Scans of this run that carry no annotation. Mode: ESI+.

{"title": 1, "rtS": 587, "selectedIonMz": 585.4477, "mz": [585.4462,583.7181,583.2552,558.0385,529.3690,480.2489,327.9610,310.1557,293.1541,267.9477,267.1527,246.8678,193.1077,173.0821], "intensity": [999,24,33,28,24,34,24,28,21,31,31,32,21,24]}

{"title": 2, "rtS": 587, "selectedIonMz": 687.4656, "mz": [687.4697,685.4199,685.1798,685.1277,684.9754,684.5880,605.3207,554.8715,521.0201,429.2854,313.2003,273.1718,190.9030,155.0407], "intensity": [999,165,117,146,162,209,121,159,130,171,159,114,197,124]}

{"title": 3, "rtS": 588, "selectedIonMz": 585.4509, "mz": [585.4497,583.4203,558.0201,547.0251,529.3842,349.1943,334.1602,310.3077,306.2792,241.1769,207.2115,179.1007,141.1602,81.0751], "intensity": [999,25,32,26,72,25,28,56,31,25,36,26,26,32]}

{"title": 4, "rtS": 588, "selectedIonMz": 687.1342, "mz": [687.1325,685.4632,685.2153,682.2948,643.6916,632.9330,598.3902,329.2080,320.7056,307.7075,302.1973,294.2042,283.2019,175.1297], "intensity": [999,138,72,70,54,80,56,54,68,56,58,60,54,66]}

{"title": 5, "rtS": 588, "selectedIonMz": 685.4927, "mz": [683.5580,683.4833,682.4918,584.9222,476.8318,429.2486,402.9668,344.8979,257.1357,251.0992,235.0900,215.1448,190.9031,132.9822], "intensity": [693,938,734,693,979,754,979,652,591,693,612,591,999,673]}

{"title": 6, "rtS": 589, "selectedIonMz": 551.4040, "mz": [551.4003,549.3451,548.0487,455.3629,383.2707,381.9593,366.9148,340.9985,283.1204,257.1899,251.0251,205.9516,165.0526,132.9962], "intensity": [999,106,100,88,121,82,97,76,94,79,100,82,76,121]}

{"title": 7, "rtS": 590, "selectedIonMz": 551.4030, "mz": [551.4019,549.8947,549.2886,487.3216,457.2603,435.8055,335.0270,265.7902,265.1039,253.1046,236.1245,233.1093,233.0698,158.9722], "intensity": [999,43,68,43,43,48,43,41,50,43,44,48,43,50]}

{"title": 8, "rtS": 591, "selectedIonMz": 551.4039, "mz": [551.4023,549.3731,548.6007,548.3754,535.9628,530.6412,387.0743,368.9346,351.1135,323.1473,297.1456,219.0160,209.0389,196.9817], "intensity": [999,32,30,45,29,50,29,31,34,29,30,34,40,38]}

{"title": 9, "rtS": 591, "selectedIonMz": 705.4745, "mz": [705.4749,703.5351,702.4937,687.4677,661.0720,624.7302,416.1718,403.2601,285.1111,278.1407,223.8063,151.0374,135.0002,132.9886], "intensity": [999,180,337,140,146,168,135,152,180,146,157,140,146,230]}

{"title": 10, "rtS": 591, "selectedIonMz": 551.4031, "mz": [551.4022,548.3527,535.5732,448.3022,411.1951,401.1237,382.9853,361.0896,298.3274,237.1503,218.0796,215.0239,212.1234,203.0395], "intensity": [999,35,32,37,32,36,47,47,34,40,30,35,31,32]}

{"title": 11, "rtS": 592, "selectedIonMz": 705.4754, "mz": [705.4830,703.4824,702.9711,702.4747,702.0020,585.3967,545.3553,496.3181,438.2868,391.2475,371.2353,343.8897,183.0855,103.0753], "intensity": [999,428,291,335,187,165,176,187,198,340,203,159,192,258]}

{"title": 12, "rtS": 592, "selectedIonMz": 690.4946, "mz": [690.4933,688.4754,688.2783,688.2275,688.1387,687.9844,687.8089,687.4744,687.1334,686.8029,686.4597,685.9948,681.9396,229.0620], "intensity": [129,100,71,65,193,62,256,473,999,449,73,48,58,59]}

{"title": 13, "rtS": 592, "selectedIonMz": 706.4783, "mz": [706.4847,703.4903,702.9910,702.9615,687.4642,557.9055,535.2266,445.3207,427.7952,389.2517,305.1675,215.1419,207.1321,190.8981], "intensity": [999,202,149,112,132,87,93,95,95,87,107,87,101,149]}

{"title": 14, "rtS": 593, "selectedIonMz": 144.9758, "mz": [131.9646,123.9641,123.9432,121.9651,121.9239,117.9785,115.9667,99.0434,98.0613], "intensity": [125,67,38,999,40,35,37,37,35]}

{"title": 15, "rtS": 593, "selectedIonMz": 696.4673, "mz": [694.8179,681.7901,671.4502,593.3912,586.7236,525.3516,331.2181,305.1990,272.1719,267.1759,259.1789,238.1544,190.9048,133.0873], "intensity": [702,577,530,530,546,718,546,874,796,999,593,562,718,546]}

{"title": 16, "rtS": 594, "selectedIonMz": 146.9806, "mz": [146.9817,144.9831,133.9641,123.9653], "intensity": [163,52,46,999]}

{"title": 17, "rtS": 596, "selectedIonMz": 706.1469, "mz": [706.1500,704.4986,704.4563,703.5942,703.4963,702.9908,699.4622,654.9500,641.4454,503.3235,417.4745,397.1449,247.1599,203.0477], "intensity": [999,137,98,98,293,191,95,85,103,151,90,93,95,93]}

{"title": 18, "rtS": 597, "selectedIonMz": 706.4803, "mz": [706.4831,704.8276,704.5132,703.4979,702.9930,691.7736,458.9528,308.1536,267.1669,267.1225,243.1472,117.0928,99.0802,81.0350], "intensity": [999,57,58,110,46,38,39,37,33,50,33,62,36,36]}

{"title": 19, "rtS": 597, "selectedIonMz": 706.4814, "mz": [706.4839,704.8257,703.9929,703.4942,703.0032,663.4454,416.2177,301.2003,247.8305,243.1629,233.1709,228.8154,203.0567,115.0819], "intensity": [999,63,36,90,41,40,38,37,63,34,36,39,34,38]}

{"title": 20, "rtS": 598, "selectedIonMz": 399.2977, "mz": [397.4517,397.2975,378.0006,368.0306,356.8820,209.0806,194.0082,191.1462,177.9798,171.0166,156.9728,149.9897,148.9565,115.9619], "intensity": [337,471,999,370,281,404,281,348,281,382,292,539,281,449]}

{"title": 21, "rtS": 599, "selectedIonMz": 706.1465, "mz": [706.1467,704.4969,702.9817,702.4997,663.4269,607.3834,439.2007,387.2286,331.2223,273.1864,244.1530,215.1365,186.1230,173.0874], "intensity": [999,46,75,52,35,48,49,40,34,36,47,41,40,40]}

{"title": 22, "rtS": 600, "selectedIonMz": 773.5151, "mz": [773.5193,771.5347,770.7297,770.1767,732.3777,646.4090,493.2792,353.1587,336.7174,325.1993,300.2070,273.0893,113.0699,89.0563], "intensity": [999,123,129,208,107,101,95,129,95,117,95,98,104,95]}

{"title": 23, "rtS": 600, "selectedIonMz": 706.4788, "mz": [706.4849,704.4951,703.5150,703.4744,663.4433,607.3896,552.3311,495.2649,476.4390,439.1901,309.2882,301.1463,286.8616,87.0422], "intensity": [999,94,56,61,95,92,56,65,49,84,62,58,53,69]}

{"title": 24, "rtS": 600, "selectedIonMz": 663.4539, "mz": [663.4485,661.4252,660.6814,660.4595,608.3898,607.3942,551.3259,496.2652,495.2693,439.1982,384.1469,383.1434,327.0767,251.0457], "intensity": [999,89,97,121,165,89,330,301,784,425,100,239,265,205]}

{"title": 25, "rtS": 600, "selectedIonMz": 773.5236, "mz": [773.5168,771.5495,771.4911,771.1716,770.1572,741.3582,725.8441,686.4018,568.8794,309.2769,283.1543,133.0871,117.0909,113.0712], "intensity": [999,145,140,208,153,128,136,140,166,344,140,132,136,123]}

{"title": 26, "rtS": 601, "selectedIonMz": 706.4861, "mz": [706.4829,704.8333,704.4973,703.9882,703.4676,697.4752,664.4717,663.4551,608.3905,552.3280,551.3297,525.3359,495.2677,439.2069], "intensity": [999,58,67,81,63,48,48,136,56,46,54,45,91,50]}

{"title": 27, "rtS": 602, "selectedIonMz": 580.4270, "mz": [580.4224,577.3867,558.9604,493.1983,393.0559,358.1062,353.1840,264.2706,263.1214,235.0620,217.0973,211.0929,197.0819,155.0680], "intensity": [999,86,64,66,66,83,89,64,58,61,58,69,66,61]}

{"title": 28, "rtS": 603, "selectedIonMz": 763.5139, "mz": [761.5145,761.0187,760.7156,760.5073,706.8089,706.4828,706.1450,668.3775,425.0363,405.2693,292.1666,157.1146,102.0738,101.0699], "intensity": [79,150,42,251,70,140,144,42,47,49,43,43,70,999]}

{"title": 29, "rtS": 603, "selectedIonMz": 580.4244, "mz": [580.4230,578.3688,577.4182,532.5258,527.5420,507.1254,423.2267,347.1563,283.2896,270.2222,169.1952,149.1279,142.1003,114.0966], "intensity": [999,39,36,40,30,43,32,29,32,32,62,45,47,43]}

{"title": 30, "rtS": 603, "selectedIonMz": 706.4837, "mz": [706.4818,704.4940,703.4787,702.9851,663.4614,607.3899,552.3248,551.3160,496.2693,495.2625,439.2058,383.1424,305.8687,200.1227], "intensity": [999,90,91,64,241,90,74,123,52,93,105,68,52,52]}

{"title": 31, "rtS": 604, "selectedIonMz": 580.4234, "mz": [580.4217,577.2928,572.6407,558.4089,543.8691,423.3440,400.9902,328.7581,285.2854,251.1258,227.2345,169.1956,144.9900,135.9689], "intensity": [999,26,39,24,23,20,20,23,21,35,21,23,20,29]}

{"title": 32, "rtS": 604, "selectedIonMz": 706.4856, "mz": [706.4858,703.9927,700.9006,663.4423,607.3843,552.3314,551.3251,496.2677,439.2038,426.3045,423.2230,229.1763,175.1325,163.0984], "intensity": [999,76,46,149,70,109,105,57,122,52,49,47,89,52]}

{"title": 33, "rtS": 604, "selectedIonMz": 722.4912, "mz": [720.5029,720.0103,719.5013,686.4410,685.4370,664.4519,663.4565,608.4061,607.3911,551.3357,496.2668,495.2621,439.2070], "intensity": [46,93,63,261,999,53,192,63,50,80,65,81,68]}

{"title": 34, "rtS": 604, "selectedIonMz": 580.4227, "mz": [580.4223,578.7919,578.3880,577.3876,577.2740,561.0242,554.8389,449.3726,240.9487,190.9027,186.1225,181.0838,127.1495,81.0230], "intensity": [999,22,22,44,19,19,28,20,18,50,31,20,24,32]}

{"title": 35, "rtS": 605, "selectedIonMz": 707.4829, "mz": [707.4764,705.4626,704.8361,703.4645,694.8307,689.4679,682.1346,663.4587,607.3922,598.4171,580.4328,551.3251,495.2635,383.1379], "intensity": [999,219,324,140,137,137,137,371,160,137,137,187,250,140]}

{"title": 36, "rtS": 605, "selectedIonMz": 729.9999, "mz": [729.9983,726.1503,687.4418,686.4385,685.4362], "intensity": [107,41,116,636,999]}

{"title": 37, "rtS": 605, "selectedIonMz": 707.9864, "mz": [707.9890,706.4823,706.1511,706.0123,704.4944,664.4609,663.4547,641.9905,607.3781,495.2607,383.1469,364.8869,309.2765,191.0661], "intensity": [193,999,727,43,37,46,100,34,62,36,53,34,49,35]}

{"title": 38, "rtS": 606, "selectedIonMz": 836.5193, "mz": [833.2480,779.5399,764.1995,752.0249,751.4962,686.4349,635.8478,467.3112,331.1544,267.1815,174.0849,173.0790,137.1065,133.9878], "intensity": [56,58,68,68,98,59,58,59,59,59,161,999,56,61]}

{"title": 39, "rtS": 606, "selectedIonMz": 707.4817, "mz": [707.4839,705.8163,705.5059,704.7328,704.5022,700.9078,664.4600,663.4519,607.3876,552.3403,551.3309,495.2661,247.8337,228.0663], "intensity": [999,84,103,71,153,69,170,251,80,126,138,94,88,65]}

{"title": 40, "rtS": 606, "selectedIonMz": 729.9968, "mz": [729.9905,726.5272,726.4779,726.1726,725.8312,688.4464,687.4445,686.4351,685.4330], "intensity": [117,35,31,68,37,40,152,624,999]}

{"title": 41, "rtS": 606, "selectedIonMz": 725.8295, "mz": [725.8348,723.4986,687.4438,686.4402,685.4361,663.4537,551.3391,495.2670,439.2109], "intensity": [60,32,81,385,999,104,57,56,35]}

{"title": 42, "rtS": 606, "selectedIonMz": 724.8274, "mz": [724.8318,721.2322,687.4415,686.4387,685.4329,665.4684,664.4582,663.4530,607.3926,551.3263,495.2690,439.2031], "intensity": [71,38,77,459,999,32,60,100,49,37,44,43]}

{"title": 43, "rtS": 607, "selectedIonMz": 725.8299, "mz": [725.8387,694.4874,687.4372,686.4375,685.4347,664.4468,663.4569,597.3733,551.3286,495.2473,445.2807,327.0797,309.2765,81.0302], "intensity": [211,50,90,431,999,70,140,39,85,58,42,65,36,38]}

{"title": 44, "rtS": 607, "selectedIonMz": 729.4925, "mz": [729.4920,727.0232,726.8412,726.5073,726.4644,726.1635,725.8314,725.5099,687.4590,686.6009,686.4434,686.3448,685.4388,98.1147], "intensity": [325,53,75,60,101,257,287,125,81,44,533,59,999,45]}

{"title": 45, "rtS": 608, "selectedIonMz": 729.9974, "mz": [729.9974,727.5071,726.5016,726.1693,725.8333,717.3595,699.7247,687.4338,686.4440,685.4412,643.0668,590.1262,279.1778,137.0546], "intensity": [409,114,353,271,172,75,69,362,575,999,95,77,75,69]}

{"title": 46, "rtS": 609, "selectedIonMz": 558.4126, "mz": [558.4139,555.3517,543.1224,313.1211,302.2049,299.2925,289.1514,285.9757,259.0910,251.0711,221.0086,173.0776,158.9829,138.0774], "intensity": [999,113,66,61,68,61,71,73,54,61,56,68,56,66]}

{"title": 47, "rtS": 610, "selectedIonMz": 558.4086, "mz": [558.4080,556.5552,390.9875,299.2914,281.1474,262.1587,243.9650,211.9492,210.0840,186.1258,181.0847,178.9832,123.1116,83.0107], "intensity": [999,55,57,81,47,47,53,51,51,53,47,74,45,68]}

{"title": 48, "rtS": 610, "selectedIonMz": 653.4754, "mz": [653.4688,651.4407,650.9484,650.4492,650.3878,626.9379,598.0151,449.2137,418.1845,382.1623,318.1229,283.2619,223.0496,193.0828], "intensity": [999,83,240,264,61,64,59,61,66,59,76,78,73,64]}

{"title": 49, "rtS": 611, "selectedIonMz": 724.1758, "mz": [721.9807,720.9999,699.5066,686.4388,685.4347,671.4649,663.4458,641.4457,547.3718,447.2936,339.1887,283.2630,215.1466,157.1021], "intensity": [143,152,117,625,999,124,130,159,140,101,101,105,111,105]}

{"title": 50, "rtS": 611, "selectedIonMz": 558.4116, "mz": [558.4136,520.9819,334.8300,331.7416,281.2936,235.1342,211.0270,203.0674,169.2101,163.9192,151.1002,115.9628,99.1140,96.0513], "intensity": [999,40,35,42,42,40,33,61,46,39,40,39,35,45]}

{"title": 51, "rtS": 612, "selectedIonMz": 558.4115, "mz": [558.4106,556.8684,556.5007,555.2809,539.0049,538.6713,524.2421,512.9722,489.0070,457.2475,431.2714,324.9479,259.0967,193.1119], "intensity": [999,18,37,28,24,19,18,24,18,21,18,22,26,23]}

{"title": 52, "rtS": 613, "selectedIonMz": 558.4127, "mz": [558.4111,555.7725,492.9751,487.1883,389.0151,353.1846,333.2213,317.1146,315.1578,309.1296,299.2806,217.1001,184.2089,80.9447], "intensity": [999,26,20,21,20,27,20,22,28,21,23,20,20,22]}

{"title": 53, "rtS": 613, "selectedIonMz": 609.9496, "mz": [609.9509,608.4395,608.3877,606.5370,606.4100,548.8456,481.9050,393.2003,323.1761,302.9260,285.2920,285.0628,226.9834,193.0852], "intensity": [999,478,125,79,116,68,79,65,74,85,85,68,68,74]}

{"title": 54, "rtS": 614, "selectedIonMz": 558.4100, "mz": [558.4096,556.4885,555.3124,554.9727,513.9669,439.3414,423.7824,391.0990,298.0407,275.9377,223.0865,177.1519,123.0440,107.9594], "intensity": [999,35,46,33,20,21,19,20,21,18,24,17,23,21]}

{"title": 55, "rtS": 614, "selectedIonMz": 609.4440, "mz": [609.4349,607.4856,607.0186,606.4304,557.0328,506.2855,381.1877,343.2436,343.1496,299.7481,235.1084,144.9805,139.0719,133.0412], "intensity": [999,136,118,118,113,113,108,113,113,176,131,104,176,131]}

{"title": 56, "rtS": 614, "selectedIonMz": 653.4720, "mz": [653.4672,651.3452,633.9479,569.9190,545.9988,517.3484,512.2777,384.3298,343.2272,318.2067,278.9382,205.0448,171.0639,157.1180], "intensity": [999,135,173,79,91,95,98,79,79,72,85,76,76,82]}

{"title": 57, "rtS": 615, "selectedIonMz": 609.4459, "mz": [609.4432,528.9415,444.0810,423.2234,415.0053,383.1744,383.0199,287.2827,244.1719,191.0634,179.1417,176.0064,135.0017,116.0709], "intensity": [999,38,38,38,38,36,45,36,36,41,33,50,35,44]}

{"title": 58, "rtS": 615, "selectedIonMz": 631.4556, "mz": [631.4580,628.9518,554.3649,461.0428,438.7945,281.8891,251.1167,181.0796,172.0064,170.2000,148.9341,144.0125,138.9006,132.9758], "intensity": [999,124,90,118,100,97,107,97,114,97,80,104,80,93]}

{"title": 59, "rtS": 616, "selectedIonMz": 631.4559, "mz": [631.4572,629.4282,628.4153,566.4459,449.1318,437.0350,377.1755,362.0764,281.1457,267.1809,225.0446,179.0715,173.0754,95.0854], "intensity": [999,72,169,65,59,65,63,81,56,65,68,56,104,54]}

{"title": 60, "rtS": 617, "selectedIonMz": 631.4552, "mz": [631.4592,629.4098,466.7280,395.3161,387.1701,359.2527,349.1906,328.2511,294.9665,273.0296,263.1264,125.0819,117.0926,90.9708], "intensity": [999,209,84,135,155,88,78,81,78,111,78,84,115,71]}
